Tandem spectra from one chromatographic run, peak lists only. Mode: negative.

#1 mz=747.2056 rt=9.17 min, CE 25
INTENSE [above 30% of base peak]	687.5477
MODERATE [5-30%]	168.0429
FAINT [below 5%]	78.9582

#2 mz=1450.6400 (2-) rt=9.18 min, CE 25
INTENSE [above 30% of base peak]	687.5475, 688.5511
MODERATE [5-30%]	747.5685
FAINT [below 5%]	168.0426

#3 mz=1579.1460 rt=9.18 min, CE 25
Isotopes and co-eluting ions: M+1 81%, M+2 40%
INTENSE [above 30% of base peak]	687.5477
MODERATE [5-30%]	168.0429, 281.2499, 327.2336, 816.5549

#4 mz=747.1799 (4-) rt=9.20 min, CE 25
INTENSE [above 30% of base peak]	687.5477

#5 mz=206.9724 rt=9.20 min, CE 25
INTENSE [above 30% of base peak]	162.9825, 206.9728
MODERATE [5-30%]	118.9923

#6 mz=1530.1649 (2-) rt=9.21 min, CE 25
INTENSE [above 30% of base peak]	687.5477, 688.5493
MODERATE [5-30%]	747.5611, 767.5485, 860.6133
FAINT [below 5%]	89.0235, 168.0435, 861.6180

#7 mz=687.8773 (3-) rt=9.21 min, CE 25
INTENSE [above 30% of base peak]	168.0428
MODERATE [5-30%]	78.9582

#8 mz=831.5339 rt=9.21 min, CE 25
INTENSE [above 30% of base peak]	128.9585, 129.0550, 298.1238, 687.5496
MODERATE [5-30%]	214.1709, 736.6476

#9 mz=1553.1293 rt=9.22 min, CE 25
INTENSE [above 30% of base peak]	687.5481
MODERATE [5-30%]	168.0426, 255.2328, 790.5413
FAINT [below 5%]	78.9580

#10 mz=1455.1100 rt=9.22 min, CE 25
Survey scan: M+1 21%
INTENSE [above 30% of base peak]	687.5476, 688.5508, 689.5536
MODERATE [5-30%]	78.9581, 168.0430, 227.2018, 255.2334, 690.5118, 691.5114
FAINT [below 5%]	228.2067

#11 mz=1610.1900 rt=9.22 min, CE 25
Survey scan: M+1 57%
INTENSE [above 30% of base peak]	687.5482, 688.5511
MODERATE [5-30%]	78.9582, 89.0236, 101.0239, 168.0427, 616.4720, 630.4917, 860.6127, 861.6179
FAINT [below 5%]	113.0236, 617.4783, 631.4921

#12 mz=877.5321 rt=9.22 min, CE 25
INTENSE [above 30% of base peak]	281.2496, 282.2530, 283.2442, 327.2342, 328.2375, 817.5612
MODERATE [5-30%]	146.9601, 168.0429, 174.9560, 224.0693, 229.1966, 284.2474, 506.3269, 507.3308

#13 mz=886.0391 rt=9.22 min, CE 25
INTENSE [above 30% of base peak]	152.9955, 241.0124, 281.2494, 305.2495, 417.2428
MODERATE [5-30%]	78.9582, 223.0013, 242.0160, 259.0229, 282.2522, 283.2655, 297.0395, 303.2343, 306.2531, 418.2455, 579.2967, 580.3016, 597.3055, 603.2963
FAINT [below 5%]	96.9688, 301.9021, 315.0494

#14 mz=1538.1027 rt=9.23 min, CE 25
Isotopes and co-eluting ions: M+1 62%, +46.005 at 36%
INTENSE [above 30% of base peak]	152.9955, 283.2656, 419.2581, 747.5000, 748.4999, 835.5374
MODERATE [5-30%]	78.9581, 168.0430, 241.0133, 255.2340, 281.2502, 283.2985, 284.2683, 327.2350, 420.2616, 437.2681, 438.2687, 463.2192, 553.2837, 687.5488, 688.5524, 834.5387
FAINT [below 5%]	155.0408, 255.3625

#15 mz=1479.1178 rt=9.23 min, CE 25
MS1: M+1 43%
INTENSE [above 30% of base peak]	687.5471
MODERATE [5-30%]	78.9578, 168.0430, 227.2022, 281.2484
FAINT [below 5%]	687.4121, 716.5286

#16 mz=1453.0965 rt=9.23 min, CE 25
INTENSE [above 30% of base peak]	687.5477
MODERATE [5-30%]	168.0429, 227.2020, 255.2338, 688.5533, 689.5543, 690.5095

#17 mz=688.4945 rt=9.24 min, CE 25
INTENSE [above 30% of base peak]	78.9582, 168.0428
MODERATE [5-30%]	169.0466
FAINT [below 5%]	122.9846

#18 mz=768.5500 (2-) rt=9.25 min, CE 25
INTENSE [above 30% of base peak]	283.2676, 304.2383, 419.2606, 687.5458, 688.5519, 768.5497
MODERATE [5-30%]	78.9582, 98.9933, 123.2839, 130.8258, 148.9343, 152.9959, 168.0432, 227.2030, 253.2173, 255.2343, 256.2373, 267.2347, 277.2169, 278.2211, 281.2503, 284.2701, 301.9025, 303.2318, 305.2450, 327.2355, 420.2601, 437.2717, 577.3373, 689.5544, 700.4968, 708.5577, 716.5359, 747.5021, 748.4999, 914.4025

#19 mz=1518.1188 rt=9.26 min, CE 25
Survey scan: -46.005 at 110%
INTENSE [above 30% of base peak]	112.9850, 687.5460
MODERATE [5-30%]	151.5078, 688.5526, 934.1273, 1090.4889
FAINT [below 5%]	190.1978, 306.0163, 635.6453

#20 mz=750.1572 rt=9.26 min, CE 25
INTENSE [above 30% of base peak]	227.2020, 255.2336, 690.5105
MODERATE [5-30%]	303.2344, 480.3113
FAINT [below 5%]	168.0433, 452.2783

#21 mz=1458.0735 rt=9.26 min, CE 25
INTENSE [above 30% of base peak]	227.2021, 228.2050, 255.2335, 256.2375, 690.5108, 691.5133, 692.5165
MODERATE [5-30%]	301.9467, 481.3237

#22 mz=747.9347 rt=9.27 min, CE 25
INTENSE [above 30% of base peak]	687.5475
MODERATE [5-30%]	78.9582, 168.0429, 688.5518
FAINT [below 5%]	283.2663

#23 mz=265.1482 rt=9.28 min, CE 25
INTENSE [above 30% of base peak]	265.1488
MODERATE [5-30%]	96.9592
FAINT [below 5%]	90.5879, 249.3775

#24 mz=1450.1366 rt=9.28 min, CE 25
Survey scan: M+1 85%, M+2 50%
INTENSE [above 30% of base peak]	687.5473
MODERATE [5-30%]	168.0429

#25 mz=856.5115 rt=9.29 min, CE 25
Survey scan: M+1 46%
INTENSE [above 30% of base peak]	152.9952, 283.2657, 419.2567, 546.2836, 856.5164
MODERATE [5-30%]	78.9583, 112.9850, 192.9891, 205.9837, 262.0106, 280.0231, 327.2354, 333.1934, 388.0883, 419.7798, 459.2523, 463.2245, 590.2515, 701.3303, 769.4829
FAINT [below 5%]	89.0035, 218.9366, 494.0357

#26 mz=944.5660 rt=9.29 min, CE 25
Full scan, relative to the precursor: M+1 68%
INTENSE [above 30% of base peak]	112.9850
MODERATE [5-30%]	98.7495, 103.3809, 127.7993, 168.5436, 170.1544

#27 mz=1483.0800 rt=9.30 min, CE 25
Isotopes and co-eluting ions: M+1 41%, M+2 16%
INTENSE [above 30% of base peak]	227.2020, 255.2337, 281.2491, 690.5098, 691.5134, 716.5264, 717.5295
MODERATE [5-30%]	228.2055, 253.2183, 256.2366, 282.2535
FAINT [below 5%]	254.2208, 452.2762

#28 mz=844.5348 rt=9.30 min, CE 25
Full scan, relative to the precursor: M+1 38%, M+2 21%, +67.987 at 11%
INTENSE [above 30% of base peak]	112.9849

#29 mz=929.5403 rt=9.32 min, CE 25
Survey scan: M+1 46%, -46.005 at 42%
INTENSE [above 30% of base peak]	281.2494, 861.5549
MODERATE [5-30%]	78.9275, 112.0374, 120.0530, 151.9520, 170.1090, 241.0116, 417.2452, 579.2968

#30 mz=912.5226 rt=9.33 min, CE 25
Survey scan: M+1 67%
INTENSE [above 30% of base peak]	112.9850, 241.0129
MODERATE [5-30%]	180.9725, 181.1284, 246.8033

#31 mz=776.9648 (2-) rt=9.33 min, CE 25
INTENSE [above 30% of base peak]	227.2020, 253.2180, 255.2336, 281.2495, 716.5265, 717.5305
MODERATE [5-30%]	254.2218, 256.2370, 480.3084
FAINT [below 5%]	282.2520

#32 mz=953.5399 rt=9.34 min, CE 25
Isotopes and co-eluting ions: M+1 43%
INTENSE [above 30% of base peak]	885.5556
MODERATE [5-30%]	241.0130, 245.9207, 283.2664, 303.2352, 419.2594, 768.4103, 860.1838

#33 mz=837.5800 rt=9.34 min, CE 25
INTENSE [above 30% of base peak]	78.9581, 152.9956, 241.0122, 255.2339, 256.2360, 281.2483, 282.2534, 283.2644, 284.2701, 285.2725, 301.2180, 301.9026, 302.2225, 420.2614, 421.2632, 750.5121, 777.5595
MODERATE [5-30%]	153.9983, 154.9993, 223.0013, 242.0149, 243.0177, 253.2181, 257.2359, 280.1158, 286.6942, 328.2353, 391.2299, 392.2289, 418.2472, 419.2553, 439.2728, 456.0171, 554.2866, 555.2811, 702.3827

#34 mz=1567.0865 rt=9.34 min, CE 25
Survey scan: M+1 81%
INTENSE [above 30% of base peak]	152.9953, 283.2658, 419.2578, 747.4982, 835.5380
MODERATE [5-30%]	78.9581, 241.0133, 255.2340, 281.2507, 284.2682, 301.9013, 327.2346, 420.2634, 437.2664, 463.2281, 553.2857, 748.5032, 834.5367, 861.5558
FAINT [below 5%]	88.0029, 100.2837, 419.7245, 1040.1970, 1266.1641

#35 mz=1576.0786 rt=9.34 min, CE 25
INTENSE [above 30% of base peak]	112.9849
MODERATE [5-30%]	253.2176, 716.5256

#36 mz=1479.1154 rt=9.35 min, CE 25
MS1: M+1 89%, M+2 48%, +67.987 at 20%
INTENSE [above 30% of base peak]	687.5476
MODERATE [5-30%]	168.0430, 253.2182, 716.5235

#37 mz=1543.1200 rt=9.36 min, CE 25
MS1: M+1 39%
INTENSE [above 30% of base peak]	253.2179, 254.2218, 255.2339, 281.2507, 301.2190, 716.5258, 717.5316, 750.5463, 751.5524
MODERATE [5-30%]	75.4830, 77.3601, 84.9982, 94.8463, 149.5249, 152.7255, 184.4977, 196.5470, 302.2221, 318.5643

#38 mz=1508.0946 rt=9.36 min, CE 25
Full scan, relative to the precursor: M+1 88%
INTENSE [above 30% of base peak]	253.2180, 255.2337, 716.5267
MODERATE [5-30%]	227.2020, 281.2496, 480.3118, 776.5476

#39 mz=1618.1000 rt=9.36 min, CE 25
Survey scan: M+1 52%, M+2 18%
INTENSE [above 30% of base peak]	885.5533, 886.5564
MODERATE [5-30%]	78.9582, 152.9955, 223.0013, 241.0123, 283.2654, 284.2687, 303.2339, 304.2373, 419.2582, 581.3116
FAINT [below 5%]	297.0392, 582.3169

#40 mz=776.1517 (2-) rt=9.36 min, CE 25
INTENSE [above 30% of base peak]	253.2180, 255.2337, 716.5266
MODERATE [5-30%]	227.2021, 281.2496, 480.3115

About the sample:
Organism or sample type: Homo sapiens
Instrument: ABI Sciex 6600 TripleTOF
Preparation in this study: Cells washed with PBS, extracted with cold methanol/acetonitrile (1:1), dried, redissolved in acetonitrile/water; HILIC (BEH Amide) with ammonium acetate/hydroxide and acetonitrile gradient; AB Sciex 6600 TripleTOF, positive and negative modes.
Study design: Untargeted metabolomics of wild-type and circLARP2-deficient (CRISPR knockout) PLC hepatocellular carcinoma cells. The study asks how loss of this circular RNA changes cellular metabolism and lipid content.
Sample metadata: material: Cultured cells; strain: PLC/PRF/5 (PLC) hepatocellular carcinoma cell line; genotype: circLARP2 knockout; chromatography: HILIC; ACQUITY UPLC BEH Amide (100 x 2.1mm,1.7um)
Data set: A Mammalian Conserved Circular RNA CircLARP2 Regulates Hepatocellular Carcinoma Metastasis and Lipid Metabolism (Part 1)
